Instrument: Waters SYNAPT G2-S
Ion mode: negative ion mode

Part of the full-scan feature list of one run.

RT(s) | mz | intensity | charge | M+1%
74 | 441.080 | 1.5e3 | - | -
74 | 558.180 | 1.4e3 | 1 | 27
74 | 267.146 | 1.3e3 | - | -
74 | 388.184 | 1.1e3 | - | -
74 | 783.216 | 1.1e3 | - | -
74 | 739.253 | 9.9e2 | - | -
74 | 475.180 | 9.8e2 | - | -
74 | 422.078 | 9.4e2 | - | -
74 | 683.258 | 8.9e2 | - | -
74 | 546.290 | 8.6e2 | - | -
75 | 496.174 | 3.7e3 | 1 | 38
75 | 480.202 | 2.2e3 | 1 | 33
75 | 366.087 | 1.2e3 | - | -
75 | 590.117 | 9.5e2 | 1 | 35
76 | 486.219 | 6.0e3 | 1 | 23
76 | 639.294 | 2.6e3 | 1 | 27
76 | 518.155 | 1.7e3 | 1 | 29
76 | 355.125 | 1.7e3 | 1 | 37
76 | 299.137 | 1.4e3 | - | -
76 | 508.200 | 1.4e3 | 1 | 36
76 | 633.279 | 1.1e3 | - | -
76 | 554.206 | 1.0e3 | - | -
76 | 349.116 | 9.5e2 | - | -
76 | 671.230 | 8.9e2 | - | -
77 | 345.135 | 3.9e3 | - | -
77 | 130.051 | 2.5e3 | - | -
77 | 301.120 | 1.9e3 | 1 | 20
77 | 445.200 | 1.4e3 | - | -
77 | 244.167 | 1.2e3 | - | -
77 | 661.275 | 8.8e2 | 1 | 52
79 | 397.242 | 1.1e3 | - | -
79 | 274.140 | 8.6e2 | - | -
80 | 242.101 | 3.0e3 | - | -
80 | 281.112 | 2.1e3 | 1 | 19
80 | 224.023 | 1.9e3 | - | -
80 | 277.084 | 1.9e3 | - | -
80 | 351.077 | 1.3e3 | - | -
80 | 271.127 | 1.1e3 | - | -
80 | 335.104 | 9.6e2 | - | -
80 | 411.088 | 9.0e2 | - | -
81 | 258.182 | 1.8e3 | - | -
81 | 411.258 | 1.5e3 | 1 | 26
81 | 448.198 | 1.5e3 | - | -
81 | 279.995 | 1.2e3 | - | -
81 | 283.069 | 9.6e2 | - | -
81 | 199.078 | 9.2e2 | - | -
81 | 301.152 | 9.1e2 | - | -
82 | 498.209 | 1.8e3 | - | -
82 | 640.376 | 1.2e3 | 1 | 34
82 | 573.297 | 9.6e2 | - | -
82 | 444.200 | 9.2e2 | - | -
83 | 188.046 | 2.6e3 | - | -
83 | 281.002 | 9.0e2 | - | -
84 | 752.345 | 2.5e3 | 1 | 50
84 | 445.187 | 2.0e3 | - | -
84 | 315.101 | 2.0e3 | - | -
84 | 486.268 | 1.3e3 | - | -
84 | 963.454 | 1.3e3 | - | -
84 | 256.116 | 9.5e2 | - | -
84 | 164.058 | 9.1e2 | - | -
84 | 576.280 | 8.6e2 | - | -
85 | 583.298 | 5.3e3 | 1 | 31
85 | 736.374 | 4.3e3 | 1 | 35
85 | 316.108 | 4.1e3 | 1 | 23
85 | 361.106 | 2.8e3 | - | -
85 | 1048.541 | 1.9e3 | - | -
85 | 905.420 | 1.8e3 | 1 | 42
85 | 896.469 | 1.8e3 | - | -
85 | 647.273 | 8.6e2 | 1 | 44
86 | 599.270 | 3.9e3 | 1 | 31
86 | 889.449 | 3.3e3 | 1 | 45
86 | 810.377 | 2.7e3 | - | -
86 | 372.188 | 1.8e3 | 1 | 21
86 | 804.360 | 1.7e3 | 1 | 50
86 | 1042.524 | 1.5e3 | - | -
86 | 414.245 | 1.1e3 | - | -
86 | 476.091 | 1.1e3 | - | -
86 | 1195.597 | 1.0e3 | - | -
86 | 605.289 | 1.0e3 | 1 | 26
86 | 1058.496 | 9.4e2 | 1 | 45
86 | 567.321 | 8.6e2 | - | -
86 | 190.043 | 8.5e2 | - | -
87 | 351.151 | 2.3e3 | - | -
87 | 505.230 | 1.7e3 | - | -
87 | 651.284 | 1.6e3 | 1 | 44
87 | 333.092 | 1.4e3 | - | -
87 | 658.305 | 1.3e3 | 1 | 37
87 | 667.257 | 1.2e3 | - | -
87 | 227.067 | 9.5e2 | - | -
88 | 494.198 | 1.3e3 | - | -
88 | 514.182 | 1.1e3 | - | -
88 | 820.332 | 8.9e2 | 1 | 71
90 | 590.318 | 4.7e3 | 1 | 28
90 | 1116.527 | 9.6e2 | 1 | 43
91 | 657.302 | 5.0e3 | - | -
91 | 325.107 | 2.6e3 | - | -
91 | 1049.545 | 9.6e2 | - | -
92 | 504.227 | 6.2e3 | - | -
92 | 895.465 | 4.3e3 | - | -
92 | 416.250 | 3.1e3 | 1 | 20
92 | 372.224 | 1.7e3 | - | -
92 | 957.436 | 1.0e3 | - | -
92 | 601.274 | 8.6e2 | - | -
93 | 295.127 | 1.7e3 | - | -
93 | 142.051 | 1.2e3 | - | -
93 | 794.288 | 9.5e2 | 1 | 37
94 | 135.031 | 5.8e3 | 1 | 6
94 | 573.224 | 4.5e3 | 1 | 29
94 | 557.134 | 3.3e3 | 1 | 29
94 | 726.300 | 3.0e3 | 1 | 34
94 | 879.375 | 1.6e3 | 1 | 57
94 | 641.211 | 1.5e3 | 1 | 29
94 | 325.032 | 1.3e3 | - | -
94 | 567.208 | 1.2e3 | 1 | 25
94 | 452.085 | 1.2e3 | - | -
94 | 710.207 | 9.8e2 | - | -
95 | 335.060 | 2.2e3 | 1 | 15
95 | 488.136 | 1.8e3 | 1 | 23
95 | 415.205 | 1.6e3 | 1 | 37
95 | 811.381 | 1.0e3 | - | -
96 | 297.143 | 1.2e3 | - | -
96 | 725.288 | 9.9e2 | - | -
97 | 419.137 | 1.8e3 | - | -
97 | 572.213 | 1.6e3 | - | -
97 | 282.084 | 1.6e3 | - | -
97 | 269.125 | 1.3e3 | - | -
98 | 487.124 | 1.2e3 | - | -
98 | 172.992 | 1.2e3 | - | -
98 | 266.062 | 8.5e2 | - | -
99 | 260.045 | 3.1e3 | - | -
101 | 334.049 | 1.6e3 | - | -
102 | 516.277 | 1.0e3 | 1 | 42
103 | 144.067 | 1.0e3 | - | -
103 | 402.036 | 9.5e2 | - | -
104 | 172.061 | 1.0e3 | - | -
108 | 242.943 | 1.1e3 | - | -
109 | 251.079 | 6.1e3 | 1 | 15
110 | 112.986 | 2.4e3 | - | -
110 | 319.065 | 1.4e3 | - | -
112 | 174.956 | 2.3e3 | - | -
112 | 339.032 | 1.3e3 | - | -
113 | 248.960 | 1.5e3 | - | -
115 | 266.089 | 9.9e2 | - | -
116 | 372.188 | 3.3e3 | 1 | 23
116 | 316.947 | 1.1e3 | - | -
118 | 317.148 | 1.9e3 | 1 | 24
118 | 211.073 | 1.0e3 | - | -
119 | 368.033 | 2.1e3 | 1 | 20
120 | 436.020 | 1.5e3 | - | -
120 | 300.046 | 1.3e3 | - | -
120 | 362.017 | 1.0e3 | - | -
124 | 555.093 | 2.5e3 | - | -
124 | 329.110 | 1.1e3 | - | -
124 | 151.026 | 8.7e2 | - | -
125 | 294.029 | 4.3e3 | 1 | 14
126 | 487.106 | 4.2e3 | - | -
126 | 623.080 | 1.3e3 | 1 | 27
126 | 212.002 | 9.3e2 | - | -
127 | 861.226 | 1.8e3 | 1 | 45
127 | 288.156 | 1.4e3 | - | -
127 | 736.136 | 9.8e2 | - | -
128 | 742.152 | 1.4e3 | - | -
128 | 475.216 | 1.3e3 | 1 | 28
128 | 416.250 | 1.2e3 | 1 | 34
128 | 855.207 | 8.6e2 | - | -
129 | 549.076 | 8.6e2 | - | -
131 | 386.167 | 1.5e3 | - | -
131 | 668.148 | 1.1e3 | - | -
131 | 488.110 | 1.0e3 | - | -
132 | 419.119 | 4.9e3 | 1 | 25
132 | 429.074 | 1.8e3 | - | -
134 | 794.241 | 2.1e3 | - | -
134 | 907.295 | 8.5e2 | - | -
135 | 607.182 | 3.0e3 | - | -
135 | 204.981 | 2.9e3 | 1 | 10
135 | 489.230 | 2.4e3 | 1 | 25
135 | 787.222 | 1.3e3 | - | -
135 | 267.146 | 1.3e3 | - | -
136 | 674.166 | 3.1e3 | 1 | 38
137 | 276.085 | 2.4e3 | 1 | 24
137 | 481.090 | 1.3e3 | - | -
138 | 470.128 | 1.6e3 | 1 | 23
142 | 331.127 | 5.2e3 | 1 | 20
142 | 544.308 | 1.9e3 | 1 | 31
142 | 267.096 | 1.4e3 | - | -
142 | 518.187 | 1.1e3 | - | -
142 | 144.067 | 8.8e2 | - | -
145 | 224.027 | 1.3e3 | - | -
148 | 222.030 | 4.0e3 | - | -
149 | 413.102 | 4.3e3 | 1 | 24
149 | 329.219 | 1.7e3 | - | -
149 | 516.278 | 1.4e3 | - | -
150 | 284.023 | 1.1e3 | - | -
152 | 600.162 | 1.6e3 | 1 | 35
152 | 616.135 | 9.3e2 | - | -
153 | 296.100 | 1.6e3 | - | -
153 | 315.204 | 1.4e3 | - | -
153 | 1109.331 | 1.3e3 | - | -
153 | 502.263 | 8.8e2 | 1 | 41
154 | 793.238 | 4.8e3 | - | -
154 | 974.281 | 1.3e3 | 1 | 56
154 | 374.168 | 1.0e3 | - | -
156 | 1099.370 | 7.4e3 | 1 | 56
156 | 548.147 | 7.1e3 | 1 | 33
156 | 719.235 | 5.9e3 | 1 | 43
156 | 384.077 | 4.8e3 | 1 | 16
156 | 906.295 | 4.5e3 | 1 | 51
156 | 72.009 | 4.3e3 | - | -
156 | 1093.355 | 3.4e3 | 1 | 64
156 | 735.206 | 2.5e3 | 1 | 42
156 | 547.142 | 1.9e3 | - | -
156 | 922.267 | 1.8e3 | 1 | 46
156 | 1167.357 | 1.2e3 | 1 | 83
156 | 367.106 | 1.2e3 | - | -
156 | 712.219 | 1.1e3 | 1 | 48
156 | 516.198 | 1.1e3 | 1 | 43
156 | 783.209 | 9.4e2 | - | -
156 | 741.224 | 9.2e2 | 1 | 40
156 | 1161.343 | 8.5e2 | 1 | 72
157 | 980.298 | 2.7e3 | 1 | 50
157 | 596.150 | 1.4e3 | 1 | 31
157 | 294.112 | 1.0e3 | - | -
157 | 409.090 | 9.2e2 | - | -
157 | 388.183 | 8.9e2 | 1 | 22
158 | 405.164 | 4.0e3 | - | -
158 | 406.164 | 2.4e3 | 1 | 29
158 | 357.079 | 1.7e3 | - | -
158 | 592.223 | 1.3e3 | 1 | 29
158 | 483.171 | 1.0e3 | - | -
159 | 487.106 | 3.9e3 | 1 | 14
159 | 674.166 | 2.2e3 | - | -
159 | 390.081 | 1.9e3 | - | -
159 | 481.088 | 1.3e3 | - | -
159 | 742.153 | 1.2e3 | - | -
159 | 363.099 | 8.5e2 | - | -
160 | 294.029 | 3.9e3 | 1 | 14
160 | 241.083 | 3.7e3 | - | -
160 | 555.094 | 2.2e3 | - | -
160 | 623.080 | 1.1e3 | - | -
160 | 570.360 | 9.2e2 | - | -
161 | 331.091 | 2.4e3 | - | -
161 | 309.109 | 2.2e3 | - | -
161 | 368.033 | 2.0e3 | 1 | 15
161 | 436.020 | 1.3e3 | 1 | 20
161 | 300.046 | 1.1e3 | - | -
161 | 128.035 | 1.0e3 | - | -
161 | 291.098 | 9.3e2 | - | -
161 | 362.016 | 8.6e2 | - | -
162 | 188.986 | 7.5e3 | 1 | 11
162 | 109.030 | 1.4e3 | - | -
162 | 543.288 | 1.3e3 | 1 | 29
162 | 528.277 | 1.1e3 | 1 | 31
163 | 688.360 | 1.4e3 | 1 | 51
163 | 611.134 | 1.4e3 | - | -
165 | 267.073 | 2.3e3 | - | -
165 | 202.018 | 8.9e2 | - | -
168 | 782.449 | 3.1e3 | 1 | 45
168 | 239.997 | 1.2e3 | - | -
170 | 571.129 | 5.8e3 | 1 | 23
170 | 180.973 | 1.0e3 | - | -
170 | 373.172 | 9.1e2 | - | -
171 | 112.986 | 3.0e3 | - | -
173 | 130.966 | 1.0e3 | - | -
174 | 271.076 | 2.6e3 | 1 | 13
174 | 248.960 | 2.0e3 | - | -
174 | 243.880 | 1.1e3 | - | -
174 | 384.935 | 8.9e2 | - | -
174 | 339.867 | 8.9e2 | - | -
175 | 615.309 | 3.6e3 | 1 | 31
175 | 472.215 | 2.9e3 | 1 | 26
176 | 374.086 | 2.9e3 | - | -
176 | 475.215 | 2.7e3 | 1 | 29
176 | 316.947 | 1.5e3 | - | -
176 | 343.162 | 1.1e3 | - | -
176 | 388.183 | 1.1e3 | - | -
176 | 364.101 | 8.4e2 | - | -
178 | 258.182 | 1.2e3 | 1 | 18
178 | 217.018 | 8.8e2 | - | -
178 | 209.990 | 8.6e2 | - | -
180 | 315.167 | 1.9e3 | - | -
180 | 242.943 | 1.2e3 | - | -
181 | 349.080 | 2.2e3 | - | -
183 | 340.150 | 1.6e3 | - | -
183 | 362.132 | 1.1e3 | - | -
183 | 357.249 | 8.9e2 | - | -
184 | 88.041 | 5.6e3 | - | -
184 | 459.195 | 4.0e3 | 1 | 17
184 | 308.073 | 2.8e3 | 1 | 12
184 | 240.085 | 2.6e3 | - | -
184 | 146.082 | 2.3e3 | - | -
184 | 302.056 | 1.3e3 | - | -
184 | 354.077 | 1.1e3 | - | -
184 | 376.060 | 1.0e3 | - | -
184 | 272.022 | 8.8e2 | - | -
184 | 422.064 | 8.6e2 | - | -
184 | 444.046 | 8.6e2 | - | -
184 | 481.177 | 8.5e2 | - | -
185 | 492.195 | 3.3e3 | 1 | 29
185 | 540.056 | 8.4e2 | - | -
186 | 532.236 | 3.5e3 | 1 | 28
186 | 472.069 | 1.9e3 | - | -
186 | 450.087 | 1.6e3 | - | -
186 | 160.041 | 8.8e2 | - | -
187 | 398.187 | 3.4e3 | 1 | 21
187 | 468.150 | 2.6e3 | 1 | 35
187 | 366.214 | 2.6e3 | 1 | 22
189 | 174.956 | 3.0e3 | - | -
189 | 230.997 | 1.1e3 | - | -
190 | 394.206 | 3.1e3 | 1 | 26
190 | 440.212 | 2.8e3 | 1 | 19
190 | 462.194 | 2.8e3 | 1 | 22
190 | 525.207 | 2.6e3 | 1 | 26
190 | 396.126 | 1.9e3 | - | -
190 | 444.209 | 1.2e3 | - | -
190 | 530.181 | 1.0e3 | - | -
190 | 455.242 | 1.0e3 | 1 | 27
191 | 331.162 | 1.1e3 | - | -
192 | 329.183 | 2.3e3 | 1 | 17
192 | 842.470 | 1.7e3 | 1 | 52
192 | 93.035 | 1.2e3 | - | -
192 | 655.305 | 9.1e2 | - | -
192 | 351.165 | 8.8e2 | - | -
193 | 418.193 | 1.7e3 | 1 | 44
194 | 714.377 | 1.5e3 | 1 | 38
195 | 614.362 | 1.2e3 | 1 | 27
196 | 614.324 | 9.7e2 | - | -
196 | 467.224 | 8.7e2 | - | -
197 | 290.187 | 1.7e3 | - | -
197 | 627.346 | 1.5e3 | 1 | 32
197 | 316.151 | 1.2e3 | - | -
197 | 338.133 | 1.1e3 | - | -
198 | 505.225 | 1.8e3 | - | -
198 | 462.219 | 1.3e3 | - | -
198 | 686.418 | 1.2e3 | 1 | 41
200 | 295.139 | 2.7e3 | - | -
200 | 501.230 | 1.9e3 | 1 | 28
200 | 500.282 | 1.0e3 | - | -
200 | 363.128 | 9.6e2 | - | -
200 | 357.249 | 9.3e2 | - | -
201 | 361.039 | 1.3e3 | - | -
201 | 329.030 | 8.5e2 | - | -
202 | 346.162 | 1.9e3 | - | -
202 | 318.166 | 8.8e2 | - | -
203 | 558.324 | 3.3e3 | 1 | 24
203 | 487.287 | 1.3e3 | - | -
205 | 584.266 | 2.2e3 | - | -
205 | 287.035 | 2.0e3 | - | -
205 | 372.189 | 1.8e3 | - | -
205 | 333.040 | 1.7e3 | - | -
205 | 456.174 | 1.2e3 | - | -
205 | 401.027 | 8.7e2 | - | -
206 | 293.051 | 3.5e3 | - | -
206 | 672.366 | 2.3e3 | 1 | 36
206 | 476.234 | 1.4e3 | - | -
206 | 302.172 | 1.3e3 | - | -
206 | 475.031 | 1.2e3 | - | -
206 | 400.255 | 1.1e3 | - | -
206 | 526.297 | 1.1e3 | - | -
206 | 701.101 | 9.1e2 | 1 | 37
207 | 407.044 | 1.8e3 | 1 | 20
207 | 339.057 | 1.5e3 | 1 | 21
207 | 633.115 | 1.4e3 | - | -
207 | 270.146 | 1.0e3 | - | -
208 | 599.314 | 2.1e3 | - | -
208 | 181.051 | 1.7e3 | - | -
208 | 464.181 | 1.6e3 | - | -
208 | 548.255 | 1.2e3 | - | -
208 | 144.046 | 8.8e2 | - | -
209 | 551.212 | 4.2e3 | - | -
209 | 431.189 | 1.7e3 | - | -
209 | 515.246 | 1.1e3 | - | -
209 | 675.330 | 8.7e2 | - | -
211 | 615.260 | 5.2e3 | - | -
211 | 506.244 | 2.4e3 | - | -
211 | 813.420 | 1.6e3 | - | -
211 | 514.261 | 1.4e3 | - | -
211 | 244.130 | 1.0e3 | - | -
211 | 217.119 | 9.0e2 | - | -
212 | 291.098 | 4.5e3 | - | -
212 | 585.251 | 2.8e3 | - | -
212 | 226.068 | 1.9e3 | - | -
212 | 540.313 | 1.8e3 | 1 | 25
212 | 187.109 | 1.6e3 | - | -
212 | 486.218 | 1.3e3 | 1 | 28
212 | 607.231 | 1.0e3 | - | -
212 | 227.103 | 9.8e2 | - | -
213 | 443.224 | 3.8e3 | 1 | 23
213 | 739.444 | 1.7e3 | 1 | 45
213 | 639.344 | 1.1e3 | - | -
213 | 360.178 | 1.0e3 | - | -
213 | 382.159 | 9.4e2 | - | -
214 | 560.303 | 2.6e3 | - | -
214 | 341.219 | 1.1e3 | - | -
215 | 455.225 | 2.1e3 | - | -
215 | 352.148 | 1.5e3 | - | -
215 | 473.236 | 1.3e3 | - | -
215 | 319.097 | 1.1e3 | - | -
215 | 785.452 | 1.1e3 | - | -
215 | 695.381 | 1.1e3 | - | -
215 | 428.251 | 9.0e2 | - | -
